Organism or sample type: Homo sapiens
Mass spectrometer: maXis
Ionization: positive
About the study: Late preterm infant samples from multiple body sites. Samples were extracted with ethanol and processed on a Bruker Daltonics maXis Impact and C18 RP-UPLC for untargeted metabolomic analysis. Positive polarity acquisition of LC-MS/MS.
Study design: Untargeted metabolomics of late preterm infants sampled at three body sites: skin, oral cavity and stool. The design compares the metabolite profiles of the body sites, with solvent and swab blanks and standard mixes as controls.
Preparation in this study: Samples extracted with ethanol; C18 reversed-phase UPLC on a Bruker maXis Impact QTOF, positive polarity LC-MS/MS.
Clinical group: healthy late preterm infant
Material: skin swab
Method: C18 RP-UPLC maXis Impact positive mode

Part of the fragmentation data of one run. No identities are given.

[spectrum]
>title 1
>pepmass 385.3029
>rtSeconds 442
Product m/z  int
89.0628  1.17
148.0606  0.62
161.0670  0.92
163.0296  0.71
181.0412  1.08
183.0808  0.72
189.1680  0.69
205.0950  0.83
207.0606  3.05
233.0762  2.51
234.0867  0.66
249.1222  0.79
251.0879  3.56
252.1729  0.70
259.0930  0.61
271.1369  1.05
277.1004  3.92
318.2184  0.85
321.1277  1.05
362.2396  4.03
362.7465  1.02
365.1651  1.08
385.3020  100.00

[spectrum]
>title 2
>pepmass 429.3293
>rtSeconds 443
Product m/z  int
89.0613  1.21
133.0904  1.62
159.1218  0.67
161.1370  0.50
183.0857  0.70
207.0613  1.31
227.1121  0.64
233.0728  1.23
251.0852  0.97
274.1881  1.18
277.1035  1.17
296.1924  0.75
321.1287  0.94
406.2686  1.73
406.7708  0.98
427.3203  0.54
429.3294  100.00

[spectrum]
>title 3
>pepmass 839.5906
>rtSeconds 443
Product m/z  int
133.0908  0.89
501.2696  0.84
837.5724  1.25
839.5897  100.00

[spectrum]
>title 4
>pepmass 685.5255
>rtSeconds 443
Product m/z  int
85.1032  9.72
89.0621  44.70
113.1353  7.92
117.0944  8.58
127.1518  7.71
131.0738  5.65
133.0896  100.00
134.0876  4.71
177.1172  43.07
183.2173  13.12
221.1441  6.68
227.2430  4.24
271.2709  7.82
315.2983  6.77
355.2926  10.71
450.2905  4.42
682.4527  5.08
683.4562  6.40
685.5267  4.03

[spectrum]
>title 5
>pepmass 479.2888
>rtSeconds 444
Product m/z  int
137.0034  43.60
147.0236  4.44
191.0155  16.56
193.0676  5.36
201.0008  10.53
219.0112  100.00
220.0151  8.01
237.0228  9.91
275.0757  7.06
293.0858  9.63
349.1503  6.87

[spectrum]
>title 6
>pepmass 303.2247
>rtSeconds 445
Product m/z  int
71.0147  20.59
89.0259  100.00
99.0108  5.78
145.0893  20.00

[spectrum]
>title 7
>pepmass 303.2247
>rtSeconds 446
Product m/z  int
71.0147  14.75
89.0259  100.00
99.0107  5.44
145.0897  20.15

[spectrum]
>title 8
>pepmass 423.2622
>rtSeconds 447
Product m/z  int
134.9878  10.50
152.9991  46.02
162.9837  33.62
180.9948  100.00
181.9981  4.46
199.0059  16.49
237.0588  4.79

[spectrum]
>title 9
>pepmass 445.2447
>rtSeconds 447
Product m/z  int
179.0731  10.91
259.0414  10.38
315.1056  12.39
333.1166  8.15
389.1810  18.49
443.3465  100.00
445.2450  41.43

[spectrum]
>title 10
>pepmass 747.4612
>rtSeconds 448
Product m/z  int
389.1808  7.37
445.2446  100.00
446.2487  22.97

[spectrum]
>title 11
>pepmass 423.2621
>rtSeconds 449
Product m/z  int
134.9877  12.18
152.9990  49.49
162.9837  34.16
180.9948  100.00
181.9983  4.68
199.0058  16.39
237.0587  4.42

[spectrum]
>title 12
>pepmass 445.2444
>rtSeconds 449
Product m/z  int
179.0730  6.02
259.0411  5.13
315.1055  6.70
389.1807  9.40
443.3462  100.00
445.2447  19.86

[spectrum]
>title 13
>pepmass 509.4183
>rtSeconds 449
Product m/z  int
71.0885  10.72
85.1031  15.48
89.0626  69.87
90.0651  6.15
97.1018  4.93
99.1174  4.81
127.1522  4.60
133.0901  82.32
134.0926  6.98
177.1168  25.81
183.2159  10.78
205.0976  4.54
274.1871  13.24
283.1857  7.31
296.2009  100.00
296.7022  26.39
297.2022  4.28
327.2115  9.15
367.0935  9.59
441.1720  9.09
507.3230  7.28

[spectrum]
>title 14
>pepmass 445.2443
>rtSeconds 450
Product m/z  int
389.1805  4.70
443.3459  100.00
445.2443  10.42

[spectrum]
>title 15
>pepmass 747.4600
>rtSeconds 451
Product m/z  int
389.1805  6.75
445.2443  100.00
446.2480  22.62

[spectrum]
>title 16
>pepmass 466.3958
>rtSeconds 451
Product m/z  int
71.0884  6.88
85.1048  8.31
89.0623  51.27
133.0898  53.52
145.1084  4.69
151.1005  5.65
152.9998  16.47
161.0677  7.74
162.9838  17.22
177.1165  18.92
180.9949  100.00
199.0062  18.85
237.0598  10.22
239.1574  5.63
252.1714  24.39
283.1834  6.28
293.1216  5.13
311.1326  8.78
318.2162  7.14

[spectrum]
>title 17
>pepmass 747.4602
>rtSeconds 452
Product m/z  int
389.1802  7.53
445.2442  100.00
446.2475  23.39

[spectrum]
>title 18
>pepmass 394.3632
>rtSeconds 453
Product m/z  int
71.0882  14.69
89.0625  89.16
133.0895  82.47
151.1002  35.72
157.1077  14.86
177.0982  13.68
195.1278  100.00
207.0247  15.53
251.0447  12.85
377.3392  16.86

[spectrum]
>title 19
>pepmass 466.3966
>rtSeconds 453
Product m/z  int
71.0882  5.55
85.1038  13.67
89.0624  30.54
99.1196  5.69
133.0893  45.46
152.9991  26.95
162.9827  23.22
177.1183  6.85
180.9944  100.00
181.9948  7.40
195.1259  6.60
199.0054  24.34
237.0594  14.11
239.1580  6.74
252.1729  31.37
255.0725  4.39
283.1782  10.16
311.1349  6.78
318.2127  6.74
318.7175  4.93

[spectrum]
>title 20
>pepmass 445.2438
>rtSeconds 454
Product m/z  int
179.0729  4.28
315.1050  4.59
389.1798  6.16
443.3454  100.00
445.2435  14.50

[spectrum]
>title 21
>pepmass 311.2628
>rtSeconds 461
Product m/z  int
95.0512  7.16
105.0359  39.72
149.0639  100.00
197.0186  5.17
311.2612  41.70

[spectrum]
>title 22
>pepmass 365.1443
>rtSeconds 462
Product m/z  int
189.0084  3.91
243.1061  5.71
362.7402  4.06
365.1442  100.00

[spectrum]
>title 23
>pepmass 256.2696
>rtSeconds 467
Product m/z  int
88.0780  4.68
102.0941  11.29
116.1102  2.97
256.2690  100.00

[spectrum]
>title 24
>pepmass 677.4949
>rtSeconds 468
Product m/z  int
337.1115  18.36
338.1165  3.25
365.1437  38.92
366.1456  6.11
677.4943  100.00

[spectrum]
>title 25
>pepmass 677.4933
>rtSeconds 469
Product m/z  int
337.1116  27.39
338.1168  4.99
365.1443  57.86
366.1463  12.15
677.4948  100.00

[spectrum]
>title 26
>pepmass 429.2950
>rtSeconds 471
Product m/z  int
107.0860  5.21
123.0828  4.08
125.0641  9.85
125.1002  37.06
133.1066  5.08
151.0779  71.00
152.0840  7.64
157.1064  4.86
161.0658  4.77
165.0591  5.29
169.0887  6.64
179.0746  64.79
180.0766  5.77
197.0846  39.40
207.0715  22.52
225.0803  100.00
226.0865  6.81
311.3007  5.47
427.3470  72.27

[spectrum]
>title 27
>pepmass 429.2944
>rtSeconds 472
Product m/z  int
71.0517  5.90
105.0377  5.43
107.0498  4.45
125.0991  24.58
149.1026  4.31
151.0794  53.96
152.0824  6.14
161.0627  7.59
169.0912  4.78
177.0595  4.26
179.0744  52.25
180.0800  4.12
197.0853  39.21
198.0900  7.31
207.0698  13.59
225.0799  55.66
226.0840  11.10
243.0935  5.06
253.1478  4.31
311.3002  8.95
427.3486  100.00

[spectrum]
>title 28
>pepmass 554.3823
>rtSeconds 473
Product m/z  int
117.0926  1.08
133.0878  1.56
551.3785  5.04
551.8785  2.34
552.3691  1.83
554.3832  100.00

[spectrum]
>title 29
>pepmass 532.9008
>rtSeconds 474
Product m/z  int
99.0818  6.51
117.0938  16.76
157.1276  7.06
175.1384  9.36
233.0777  5.83
325.2061  13.02
477.3562  5.29
529.3854  6.58
530.3881  7.32
531.3949  100.00

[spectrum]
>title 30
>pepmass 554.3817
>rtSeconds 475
Product m/z  int
97.1009  1.08
109.1052  1.12
175.1387  1.16
551.3034  1.77
551.3819  4.23
551.8760  2.14
552.3048  1.12
554.3815  100.00

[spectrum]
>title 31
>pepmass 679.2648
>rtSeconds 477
Product m/z  int
337.1122  46.90
338.1152  9.01
365.1441  100.00
366.1466  22.56
677.4950  47.17

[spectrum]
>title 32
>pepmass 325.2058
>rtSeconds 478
Product m/z  int
151.0072  5.20
215.0357  5.00
269.1406  5.07
325.2051  100.00

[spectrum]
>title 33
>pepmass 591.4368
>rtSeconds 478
Product m/z  int
411.3708  100.00
412.3734  34.72
413.3771  4.94
589.4401  34.16

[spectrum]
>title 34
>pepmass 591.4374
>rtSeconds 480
Product m/z  int
411.3700  100.00
412.3737  32.08
413.3813  5.31
589.4387  43.41

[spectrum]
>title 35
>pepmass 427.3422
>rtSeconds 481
Product m/z  int
107.0880  4.81
131.0910  3.94
147.0875  4.67
157.1094  4.86
177.1699  3.79
273.2278  5.49
325.2686  5.64
340.2810  10.36
381.3271  12.98
382.3336  4.62
410.3276  3.84
411.3377  5.01
427.3460  100.00

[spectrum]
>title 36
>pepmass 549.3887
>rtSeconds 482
Product m/z  int
337.1124  8.98
546.4159  77.54
547.3712  10.48
547.4192  18.63
549.3870  100.00

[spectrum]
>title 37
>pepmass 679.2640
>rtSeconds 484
Product m/z  int
337.1113  50.98
338.1176  10.30
365.1436  100.00
366.1476  25.81
677.4922  63.43

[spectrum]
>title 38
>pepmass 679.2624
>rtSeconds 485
Product m/z  int
337.1113  49.68
338.1157  8.65
365.1426  100.00
366.1470  22.18
677.4949  50.49

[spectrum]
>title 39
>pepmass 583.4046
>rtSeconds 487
Product m/z  int
109.1036  1.09
117.0907  1.04
133.0899  2.12
147.0831  0.97
483.3760  1.12
558.0182  2.28
580.3958  2.37
581.2975  3.31
581.3944  1.46
583.4042  100.00

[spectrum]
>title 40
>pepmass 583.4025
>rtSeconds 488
Product m/z  int
117.0928  1.39
133.0906  1.23
189.1176  0.83
290.1782  0.82
317.1782  0.76
483.3900  0.82
487.3383  0.79
551.3703  0.79
558.0259  2.00
563.3850  0.97
580.3971  1.78
580.8896  1.21
581.3109  1.34
581.3718  1.15
581.4045  1.34
583.4029  100.00
